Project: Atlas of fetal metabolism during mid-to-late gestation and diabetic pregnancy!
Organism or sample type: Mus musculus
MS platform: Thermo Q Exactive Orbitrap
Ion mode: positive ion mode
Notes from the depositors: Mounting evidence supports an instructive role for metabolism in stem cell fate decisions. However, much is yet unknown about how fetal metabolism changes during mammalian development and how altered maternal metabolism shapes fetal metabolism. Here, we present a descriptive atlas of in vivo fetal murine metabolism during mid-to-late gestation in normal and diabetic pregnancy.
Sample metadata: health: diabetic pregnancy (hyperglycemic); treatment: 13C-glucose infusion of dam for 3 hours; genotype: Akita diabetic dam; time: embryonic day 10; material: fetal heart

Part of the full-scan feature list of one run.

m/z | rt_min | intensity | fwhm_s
611.232 | 8.63 | 3.0e4 | 13
262.069 | 8.63 | 2.9e4 | 17
342.202 | 8.63 | 2.2e4 | 26
204.123 | 8.63 | 1.9e4 | 262
215.102 | 8.63 | 1.6e4 | 36
299.305 | 8.63 | 1.1e4 | 49
212.127 | 8.69 | 1.4e5 | 26
325.092 | 8.69 | 1.1e5 | 13
494.081 | 8.69 | 8.8e4 | 13
749.107 | 8.69 | 6.5e4 | 13
382.134 | 8.69 | 6.4e4 | 20
161.128 | 8.69 | 5.4e4 | 13
327.008 | 8.69 | 4.7e4 | 23
185.990 | 8.69 | 4.4e4 | 13
324.128 | 8.69 | 3.4e4 | 20
186.160 | 8.69 | 3.3e4 | 20
180.045 | 8.69 | 2.6e4 | 39
204.134 | 8.69 | 2.2e4 | 20
424.064 | 8.74 | 3.9e5 | 13
305.027 | 8.74 | 1.9e5 | 13
262.103 | 8.74 | 1.6e5 | 20
217.154 | 8.74 | 1.0e5 | 16
212.064 | 8.74 | 7.8e4 | 16
422.123 | 8.74 | 5.5e4 | 23
232.140 | 8.74 | 4.0e4 | 13
142.032 | 8.74 | 3.6e4 | 16
241.049 | 8.74 | 2.5e4 | 20
179.982 | 8.74 | 2.5e4 | 16
151.112 | 8.74 | 1.6e4 | 575
76.076 | 8.74 | 1.5e4 | 16
151.087 | 8.74 | 1.0e4 | 46
338.085 | 8.79 | 3.4e5 | 36
204.087 | 8.79 | 2.6e5 | 13
169.024 | 8.79 | 1.9e5 | 16
205.035 | 8.79 | 7.8e4 | 16
261.985 | 8.79 | 6.9e4 | 10
221.077 | 8.79 | 6.8e4 | 16
186.051 | 8.79 | 6.7e4 | 20
268.102 | 8.79 | 5.8e4 | 19
276.155 | 8.79 | 5.4e4 | 19
210.107 | 8.79 | 4.5e4 | 16
143.024 | 8.79 | 3.2e4 | 16
229.112 | 8.79 | 3.1e4 | 19
234.040 | 8.79 | 3.1e4 | 16
329.004 | 8.79 | 2.7e4 | 458
206.066 | 8.79 | 2.6e4 | 82
138.055 | 8.79 | 2.6e4 | 36
201.051 | 8.79 | 2.2e4 | 16
179.064 | 8.79 | 2.1e4 | 581
341.096 | 8.79 | 1.9e4 | 36
192.050 | 8.79 | 1.2e4 | 53
197.056 | 8.79 | 1.1e4 | 23
459.902 | 8.85 | 2.6e5 | 10
176.055 | 8.85 | 6.1e4 | 19
223.092 | 8.85 | 5.2e4 | 19
349.054 | 8.85 | 5.1e4 | 16
481.884 | 8.85 | 4.6e4 | 10
142.020 | 8.85 | 4.2e4 | 16
337.979 | 8.85 | 3.9e4 | 10
210.061 | 8.85 | 3.7e4 | 16
220.081 | 8.85 | 3.0e4 | 52
231.026 | 8.85 | 2.8e4 | 19
140.034 | 8.85 | 2.5e4 | 23
180.050 | 8.85 | 2.4e4 | 13
136.097 | 8.85 | 2.1e4 | 23
158.045 | 8.85 | 1.7e4 | 13
248.087 | 8.85 | 1.5e4 | 16
392.111 | 8.85 | 1.4e4 | 13
522.202 | 8.85 | 1.2e4 | 39
343.102 | 8.85 | 1.1e4 | 29
144.982 | 8.90 | 9.4e4 | 625
218.984 | 8.90 | 4.1e4 | 90
504.323 | 8.90 | 3.0e4 | 43
288.289 | 8.90 | 2.3e4 | 32
297.290 | 8.90 | 2.0e4 | 36
260.010 | 8.90 | 1.7e4 | 86
137.046 | 8.90 | 1.7e4 | 13
298.274 | 8.90 | 8.7e3 | 22
414.883 | 8.95 | 1.1e5 | 53
335.073 | 8.95 | 7.6e4 | 19
200.019 | 8.95 | 5.5e4 | 26
203.006 | 8.95 | 4.5e4 | 36
311.964 | 8.95 | 3.5e4 | 26
248.053 | 8.95 | 3.0e4 | 23
490.891 | 8.95 | 2.9e4 | 26
300.983 | 8.95 | 2.8e4 | 26
357.933 | 8.95 | 2.6e4 | 23
213.016 | 8.95 | 2.4e4 | 19
373.911 | 8.95 | 2.1e4 | 90
703.871 | 8.95 | 1.6e4 | 26
97.029 | 8.95 | 1.3e4 | 19
116.011 | 9.01 | 3.1e5 | 23
324.059 | 9.01 | 9.8e4 | 26
294.937 | 9.01 | 9.0e4 | 26
392.914 | 9.01 | 7.1e4 | 26
507.918 | 9.01 | 4.2e4 | 26
409.941 | 9.01 | 4.1e4 | 26
213.987 | 9.01 | 2.9e4 | 26
605.894 | 9.01 | 2.5e4 | 26
588.868 | 9.01 | 2.5e4 | 26
198.965 | 9.01 | 2.0e4 | 23
801.848 | 9.01 | 1.7e4 | 26
899.825 | 9.01 | 1.2e4 | 23
159.042 | 9.01 | 1.0e4 | 16
686.844 | 9.01 | 9.4e3 | 16
239.925 | 9.06 | 5.6e4 | 23
319.891 | 9.06 | 5.2e4 | 20
116.107 | 9.06 | 4.7e4 | 62
141.948 | 9.06 | 1.9e4 | 20
320.875 | 9.06 | 1.5e4 | 20
399.857 | 9.06 | 1.4e4 | 13
103.062 | 9.06 | 8.0e3 | 19
636.758 | 9.06 | 7.4e3 | 20
400.900 | 9.12 | 4.9e4 | 36
205.082 | 9.12 | 4.5e4 | 23
653.785 | 9.12 | 2.1e4 | 33
260.053 | 9.12 | 2.0e4 | 23
324.846 | 9.12 | 1.6e4 | 16
112.051 | 9.12 | 1.1e4 | 20
137.081 | 9.12 | 8.4e3 | 23
433.886 | 9.17 | 2.8e5 | 39
447.067 | 9.17 | 1.9e5 | 20
514.837 | 9.17 | 6.3e4 | 39
198.097 | 9.17 | 5.9e4 | 23
366.080 | 9.17 | 5.8e4 | 30
174.040 | 9.17 | 4.0e4 | 23
173.985 | 9.17 | 2.5e4 | 20
115.049 | 9.17 | 1.6e4 | 17
279.047 | 9.17 | 1.5e4 | 13
207.006 | 9.17 | 1.5e4 | 13
612.813 | 9.17 | 1.5e4 | 33
399.904 | 9.17 | 1.3e4 | 30
218.124 | 9.17 | 1.1e4 | 20
227.030 | 9.17 | 8.8e3 | 13
710.790 | 9.17 | 8.6e3 | 23
243.026 | 9.23 | 9.9e4 | 23
531.863 | 9.23 | 6.6e4 | 39
120.966 | 9.23 | 6.0e4 | 39
249.046 | 9.23 | 5.0e4 | 23
227.223 | 9.23 | 4.7e4 | 43
246.036 | 9.23 | 4.0e4 | 27
161.993 | 9.23 | 2.9e4 | 43
240.170 | 9.23 | 2.8e4 | 30
629.840 | 9.23 | 2.5e4 | 30
658.741 | 9.23 | 2.4e4 | 27
171.040 | 9.23 | 2.2e4 | 26
264.144 | 9.23 | 1.4e4 | 30
248.043 | 9.23 | 1.0e4 | 13
512.860 | 9.23 | 9.9e3 | 33
417.927 | 9.23 | 7.1e3 | 23
191.066 | 9.28 | 2.4e5 | 17
438.842 | 9.28 | 2.2e5 | 30
261.037 | 9.28 | 1.5e5 | 20
218.943 | 9.28 | 9.2e4 | 30
212.131 | 9.28 | 9.2e4 | 17
267.057 | 9.28 | 7.3e4 | 20
336.893 | 9.28 | 6.2e4 | 53
414.896 | 9.28 | 5.8e4 | 27
264.047 | 9.28 | 5.7e4 | 20
430.861 | 9.28 | 5.0e4 | 76
528.838 | 9.28 | 4.9e4 | 49
337.115 | 9.28 | 2.8e4 | 53
626.815 | 9.28 | 2.6e4 | 49
278.985 | 9.28 | 2.5e4 | 23
277.050 | 9.28 | 2.2e4 | 13
280.070 | 9.28 | 1.7e4 | 23
213.048 | 9.28 | 1.6e4 | 13
225.051 | 9.28 | 1.5e4 | 27
454.815 | 9.28 | 1.4e4 | 30
484.116 | 9.28 | 1.2e4 | 13
115.076 | 9.28 | 1.0e4 | 149
316.919 | 9.28 | 8.3e3 | 20
129.066 | 9.28 | 7.6e3 | 27
113.060 | 9.28 | 7.4e3 | 30
171.005 | 9.34 | 1.5e5 | 20
184.035 | 9.34 | 1.1e5 | 24
174.015 | 9.34 | 6.2e4 | 20
188.032 | 9.34 | 5.5e4 | 20
353.920 | 9.34 | 4.4e4 | 53
90.092 | 9.34 | 4.2e4 | 47
192.987 | 9.34 | 4.0e4 | 17
460.823 | 9.34 | 3.8e4 | 27
536.819 | 9.34 | 2.6e4 | 27
276.047 | 9.34 | 2.5e4 | 20
191.042 | 9.34 | 2.3e4 | 17
201.062 | 9.34 | 1.7e4 | 20
198.112 | 9.34 | 1.6e4 | 163
310.112 | 9.34 | 1.6e4 | 13
634.796 | 9.34 | 1.6e4 | 30
202.144 | 9.34 | 1.5e4 | 70
654.769 | 9.34 | 1.4e4 | 30
290.063 | 9.34 | 1.3e4 | 13
81.045 | 9.34 | 1.3e4 | 157
296.112 | 9.34 | 1.2e4 | 30
262.128 | 9.34 | 1.2e4 | 50
190.144 | 9.34 | 1.1e4 | 551
299.258 | 9.34 | 1.0e4 | 80
178.059 | 9.34 | 9.9e3 | 13
112.076 | 9.34 | 8.1e3 | 30
196.118 | 9.34 | 7.9e3 | 33
219.061 | 9.34 | 7.1e3 | 20
212.061 | 9.40 | 1.3e5 | 159
273.037 | 9.40 | 1.1e5 | 20
408.106 | 9.40 | 9.5e4 | 20
291.047 | 9.40 | 7.2e4 | 20
313.029 | 9.40 | 5.5e4 | 20
308.074 | 9.40 | 2.9e4 | 17
162.040 | 9.40 | 2.8e4 | 20
411.116 | 9.40 | 2.1e4 | 13
248.112 | 9.40 | 2.0e4 | 24
160.035 | 9.40 | 2.0e4 | 13
195.997 | 9.40 | 1.8e4 | 13
212.122 | 9.40 | 1.8e4 | 100
244.117 | 9.40 | 1.7e4 | 238
192.966 | 9.40 | 1.6e4 | 13
195.065 | 9.40 | 1.3e4 | 213
558.801 | 9.40 | 1.2e4 | 13
295.149 | 9.40 | 1.1e4 | 13
288.253 | 9.40 | 1.1e4 | 365
198.051 | 9.40 | 9.9e3 | 20
258.242 | 9.40 | 9.0e3 | 299
171.088 | 9.40 | 8.6e3 | 13
291.129 | 9.45 | 6.3e4 | 17
198.027 | 9.45 | 5.1e4 | 17
278.019 | 9.45 | 3.7e4 | 20
404.112 | 9.45 | 3.6e4 | 23
209.993 | 9.45 | 2.9e4 | 20
142.086 | 9.45 | 2.9e4 | 286
375.995 | 9.45 | 2.7e4 | 17
422.122 | 9.45 | 2.3e4 | 20
296.011 | 9.45 | 2.2e4 | 24
534.856 | 9.45 | 2.0e4 | 33
273.048 | 9.45 | 1.9e4 | 13
205.118 | 9.45 | 1.7e4 | 20
223.096 | 9.45 | 1.7e4 | 532
254.032 | 9.45 | 1.6e4 | 20
648.797 | 9.45 | 1.4e4 | 46
204.160 | 9.45 | 1.3e4 | 76
330.073 | 9.45 | 1.2e4 | 74
632.831 | 9.45 | 1.0e4 | 20
277.199 | 9.45 | 9.2e3 | 535
302.018 | 9.45 | 8.2e3 | 13
231.143 | 9.45 | 7.6e3 | 47
584.088 | 9.50 | 1.9e5 | 20
226.055 | 9.50 | 1.7e5 | 30
405.009 | 9.50 | 1.4e5 | 20
212.127 | 9.50 | 1.3e5 | 40
590.108 | 9.50 | 1.3e5 | 20
422.035 | 9.50 | 1.1e5 | 23
587.098 | 9.50 | 9.8e4 | 20
586.095 | 9.50 | 8.6e4 | 20
337.171 | 9.50 | 6.9e4 | 20
588.102 | 9.50 | 6.3e4 | 17
589.105 | 9.50 | 5.3e4 | 20
212.081 | 9.50 | 5.1e4 | 162
589.043 | 9.50 | 4.8e4 | 20
436.878 | 9.50 | 4.5e4 | 50
228.123 | 9.50 | 4.2e4 | 166
343.192 | 9.50 | 4.2e4 | 20
358.875 | 9.50 | 4.1e4 | 50
212.118 | 9.50 | 4.0e4 | 40
665.038 | 9.50 | 4.0e4 | 20
185.019 | 9.50 | 3.9e4 | 20
212.177 | 9.50 | 3.8e4 | 50
222.061 | 9.50 | 3.3e4 | 17
502.985 | 9.50 | 3.3e4 | 20
595.064 | 9.50 | 3.1e4 | 20
234.133 | 9.50 | 3.0e4 | 588
186.016 | 9.50 | 2.8e4 | 17
671.058 | 9.50 | 2.6e4 | 17
315.185 | 9.50 | 2.6e4 | 20
592.054 | 9.50 | 2.2e4 | 13
591.050 | 9.50 | 2.1e4 | 17
205.155 | 9.50 | 2.0e4 | 23
687.020 | 9.50 | 1.9e4 | 13
408.019 | 9.50 | 1.9e4 | 13
667.045 | 9.50 | 1.9e4 | 17
208.035 | 9.50 | 1.8e4 | 23
205.086 | 9.50 | 1.8e4 | 552
425.045 | 9.50 | 1.3e4 | 17
215.102 | 9.50 | 1.3e4 | 120
99.056 | 9.50 | 1.1e4 | 243
157.074 | 9.50 | 1.1e4 | 60
656.777 | 9.50 | 1.1e4 | 17
200.128 | 9.50 | 1.1e4 | 529
170.092 | 9.50 | 1.0e4 | 60
206.102 | 9.50 | 9.9e3 | 233
216.123 | 9.50 | 9.1e3 | 477
225.123 | 9.50 | 8.6e3 | 193
212.342 | 9.50 | 8.1e3 | 64
218.102 | 9.50 | 8.1e3 | 142
212.105 | 9.56 | 1.1e5 | 100
427.095 | 9.56 | 1.1e5 | 20
212.064 | 9.56 | 8.5e4 | 33
212.011 | 9.56 | 7.9e4 | 23
212.175 | 9.56 | 6.5e4 | 33
338.901 | 9.56 | 5.8e4 | 60
231.011 | 9.56 | 4.3e4 | 37
183.029 | 9.56 | 2.7e4 | 20
240.071 | 9.56 | 2.4e4 | 17
165.018 | 9.56 | 2.3e4 | 23
193.133 | 9.56 | 2.3e4 | 279
366.096 | 9.56 | 2.2e4 | 14
87.092 | 9.56 | 2.1e4 | 30
449.075 | 9.56 | 1.6e4 | 37
235.169 | 9.56 | 1.2e4 | 535
220.182 | 9.56 | 1.1e4 | 542
226.107 | 9.56 | 1.1e4 | 195
318.129 | 9.56 | 9.1e3 | 54
330.202 | 9.56 | 8.9e3 | 197
316.284 | 9.56 | 8.6e3 | 152
183.040 | 9.62 | 1.7e5 | 23
538.083 | 9.62 | 2.7e4 | 17
172.097 | 9.62 | 2.5e4 | 581
303.047 | 9.62 | 2.3e4 | 27
327.596 | 9.62 | 2.1e4 | 13
214.971 | 9.62 | 1.9e4 | 37
291.118 | 9.62 | 1.6e4 | 13
76.076 | 9.62 | 1.4e4 | 20
627.947 | 9.62 | 1.3e4 | 46
180.102 | 9.62 | 1.1e4 | 209
170.129 | 9.62 | 8.5e3 | 64
217.045 | 9.62 | 8.4e3 | 20
178.054 | 9.67 | 2.7e5 | 17
134.045 | 9.67 | 2.2e5 | 20
364.065 | 9.67 | 2.1e5 | 20
179.057 | 9.67 | 1.5e5 | 20
135.048 | 9.67 | 6.1e4 | 20
199.034 | 9.67 | 5.7e4 | 33
180.061 | 9.67 | 5.0e4 | 20
74.097 | 9.67 | 4.7e4 | 47
136.052 | 9.67 | 4.0e4 | 20
159.040 | 9.67 | 3.3e4 | 17
367.075 | 9.67 | 3.1e4 | 17
386.046 | 9.67 | 3.0e4 | 20
200.036 | 9.67 | 2.4e4 | 17
321.058 | 9.67 | 2.2e4 | 17
369.081 | 9.67 | 2.2e4 | 13
401.247 | 9.67 | 1.9e4 | 214
380.191 | 9.67 | 1.6e4 | 509
152.056 | 9.67 | 1.6e4 | 13
280.114 | 9.67 | 1.6e4 | 13
468.243 | 9.67 | 1.5e4 | 584
368.078 | 9.67 | 1.5e4 | 13
282.097 | 9.67 | 1.4e4 | 43
605.979 | 9.67 | 1.3e4 | 20
202.107 | 9.67 | 1.3e4 | 280
343.040 | 9.67 | 1.3e4 | 13
525.029 | 9.67 | 1.1e4 | 17
258.662 | 9.67 | 9.1e3 | 17
278.063 | 9.72 | 2.9e5 | 17
508.002 | 9.72 | 1.8e5 | 27
279.067 | 9.72 | 9.6e4 | 17
243.026 | 9.72 | 7.5e4 | 20
131.118 | 9.72 | 3.8e4 | 30
228.026 | 9.72 | 3.2e4 | 17
250.128 | 9.72 | 2.3e4 | 27
227.023 | 9.72 | 2.0e4 | 13
221.149 | 9.72 | 1.4e4 | 13
201.040 | 9.72 | 1.3e4 | 17
364.100 | 9.72 | 1.3e4 | 13
270.082 | 9.72 | 1.2e4 | 13
150.076 | 9.72 | 1.1e4 | 288
511.012 | 9.72 | 1.0e4 | 17
243.074 | 9.72 | 9.9e3 | 26
206.139 | 9.72 | 8.3e3 | 262
283.019 | 9.78 | 2.1e5 | 20
175.144 | 9.78 | 1.9e5 | 20
261.037 | 9.78 | 1.8e5 | 17
284.083 | 9.78 | 1.5e5 | 17
319.113 | 9.78 | 1.3e5 | 17
289.039 | 9.78 | 1.1e5 | 20
225.016 | 9.78 | 9.5e4 | 17
267.057 | 9.78 | 9.0e4 | 17
281.073 | 9.78 | 8.9e4 | 17
286.029 | 9.78 | 6.6e4 | 20
280.070 | 9.78 | 6.6e4 | 17
212.103 | 9.78 | 6.3e4 | 50
264.047 | 9.78 | 5.9e4 | 17
231.036 | 9.78 | 4.9e4 | 17
242.642 | 9.78 | 3.2e4 | 20
282.077 | 9.78 | 3.1e4 | 17
283.080 | 9.78 | 3.1e4 | 20
226.019 | 9.78 | 2.7e4 | 20
570.998 | 9.78 | 2.6e4 | 27
529.986 | 9.78 | 2.5e4 | 26
244.029 | 9.78 | 2.2e4 | 13
245.033 | 9.78 | 2.1e4 | 13
402.977 | 9.78 | 2.0e4 | 20
494.106 | 9.78 | 1.9e4 | 17
207.006 | 9.78 | 1.8e4 | 13
193.024 | 9.78 | 1.6e4 | 27
127.039 | 9.78 | 1.5e4 | 13
341.095 | 9.78 | 1.3e4 | 13
725.924 | 9.78 | 1.3e4 | 23
472.124 | 9.78 | 1.2e4 | 13
245.149 | 9.78 | 9.0e3 | 40
136.076 | 9.78 | 8.8e3 | 538
189.123 | 9.78 | 8.4e3 | 153
353.206 | 9.78 | 8.0e3 | 20
